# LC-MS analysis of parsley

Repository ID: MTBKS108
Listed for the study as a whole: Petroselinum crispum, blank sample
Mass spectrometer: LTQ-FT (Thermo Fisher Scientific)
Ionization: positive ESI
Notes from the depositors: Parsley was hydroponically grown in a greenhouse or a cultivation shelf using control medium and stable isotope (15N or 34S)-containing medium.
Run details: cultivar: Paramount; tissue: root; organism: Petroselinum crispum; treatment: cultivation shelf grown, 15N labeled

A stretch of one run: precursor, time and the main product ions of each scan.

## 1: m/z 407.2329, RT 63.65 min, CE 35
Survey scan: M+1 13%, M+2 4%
moz 130.980, rel 4.1;
moz 151.000, rel 4.6;
moz 196.963, rel 95.7;
moz 215.045, rel 37.0;
moz 241.142, rel 20.2;
moz 259.236, rel 9.1;
moz 277.285, rel 26.1;
moz 295.260, rel 13.9;
moz 343.240, rel 5.4;
moz 347.360, rel 5.4;
moz 361.337, rel 10.0;
moz 371.385, rel 8.7;
moz 389.240, rel 100.0

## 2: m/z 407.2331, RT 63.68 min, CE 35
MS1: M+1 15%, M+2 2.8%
moz 197.074, rel 97.7;
moz 215.031, rel 38.0;
moz 241.193, rel 18.7;
moz 259.184, rel 7.6;
moz 277.253, rel 24.0;
moz 295.289, rel 20.0;
moz 361.342, rel 8.5;
moz 371.356, rel 11.3;
moz 388.294, rel 5.6;
moz 389.292, rel 100.0

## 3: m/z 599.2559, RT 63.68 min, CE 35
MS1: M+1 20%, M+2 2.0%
moz 439.343, rel 24.6;
moz 453.367, rel 6.2;
moz 471.243, rel 70.5;
moz 525.502, rel 5.9;
moz 551.320, rel 6.4;
moz 569.129, rel 100.0;
moz 583.402, rel 18.1

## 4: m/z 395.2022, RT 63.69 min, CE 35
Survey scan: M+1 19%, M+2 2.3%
moz 229.122, rel 8.0;
moz 236.115, rel 5.1;
moz 245.190, rel 6.7;
moz 246.207, rel 6.2;
moz 273.177, rel 27.7;
moz 274.302, rel 39.7;
moz 289.322, rel 10.2;
moz 290.345, rel 7.5;
moz 291.218, rel 10.6;
moz 292.272, rel 8.0;
moz 307.137, rel 52.2;
moz 308.189, rel 56.7;
moz 319.210, rel 47.2;
moz 320.307, rel 100.0;
moz 323.185, rel 6.7;
moz 324.334, rel 9.0;
moz 351.122, rel 33.1;
moz 352.226, rel 54.8;
moz 363.132, rel 34.0;
moz 364.156, rel 49.6;
moz 377.309, rel 31.6;
moz 378.418, rel 22.7

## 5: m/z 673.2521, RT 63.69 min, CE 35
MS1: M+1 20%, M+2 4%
moz 310.103, rel 9.2;
moz 311.118, rel 100.0;
moz 317.281, rel 9.9;
moz 363.148, rel 51.3;
moz 525.378, rel 5.6;
moz 543.098, rel 9.2;
moz 640.830, rel 5.3;
moz 641.483, rel 4.9;
moz 655.275, rel 7.0

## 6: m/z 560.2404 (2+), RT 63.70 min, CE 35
moz 443.231, rel 11.5;
moz 495.187, rel 100.0;
moz 495.807, rel 25.6;
moz 522.183, rel 23.5;
moz 523.001, rel 5.3;
moz 551.554, rel 8.0;
moz 841.424, rel 8.2

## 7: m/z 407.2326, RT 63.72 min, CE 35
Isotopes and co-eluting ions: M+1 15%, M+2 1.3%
moz 197.096, rel 95.8;
moz 215.120, rel 41.8;
moz 241.156, rel 20.5;
moz 259.253, rel 6.4;
moz 263.204, rel 5.6;
moz 277.289, rel 26.4;
moz 295.202, rel 19.3;
moz 343.333, rel 4.1;
moz 361.370, rel 6.2;
moz 371.354, rel 10.7;
moz 389.280, rel 100.0

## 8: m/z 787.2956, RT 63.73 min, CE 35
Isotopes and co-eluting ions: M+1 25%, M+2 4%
moz 563.222, rel 8.2;
moz 581.262, rel 30.5;
moz 639.327, rel 11.5;
moz 656.417, rel 21.3;
moz 657.365, rel 100.0;
moz 711.278, rel 4.0;
moz 769.379, rel 6.8

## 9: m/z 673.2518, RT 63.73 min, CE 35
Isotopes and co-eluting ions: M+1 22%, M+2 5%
moz 310.106, rel 8.1;
moz 311.093, rel 100.0;
moz 317.113, rel 7.0;
moz 363.230, rel 42.9;
moz 543.167, rel 7.2;
moz 641.322, rel 4.6

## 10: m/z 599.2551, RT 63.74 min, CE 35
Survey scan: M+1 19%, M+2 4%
moz 439.203, rel 24.3;
moz 453.308, rel 8.5;
moz 471.225, rel 82.0;
moz 493.332, rel 5.6;
moz 525.406, rel 8.4;
moz 551.454, rel 9.6;
moz 568.367, rel 8.9;
moz 569.271, rel 100.0;
moz 583.314, rel 24.6

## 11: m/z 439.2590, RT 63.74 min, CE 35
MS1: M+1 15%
moz 347.294, rel 6.0;
moz 365.261, rel 6.8;
moz 383.362, rel 7.3;
moz 403.361, rel 5.2;
moz 420.428, rel 7.9;
moz 421.305, rel 100.0

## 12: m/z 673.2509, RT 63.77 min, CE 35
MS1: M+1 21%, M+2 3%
moz 310.109, rel 7.4;
moz 311.158, rel 100.0;
moz 363.325, rel 48.9;
moz 543.085, rel 4.7;
moz 654.576, rel 4.1;
moz 655.366, rel 4.4
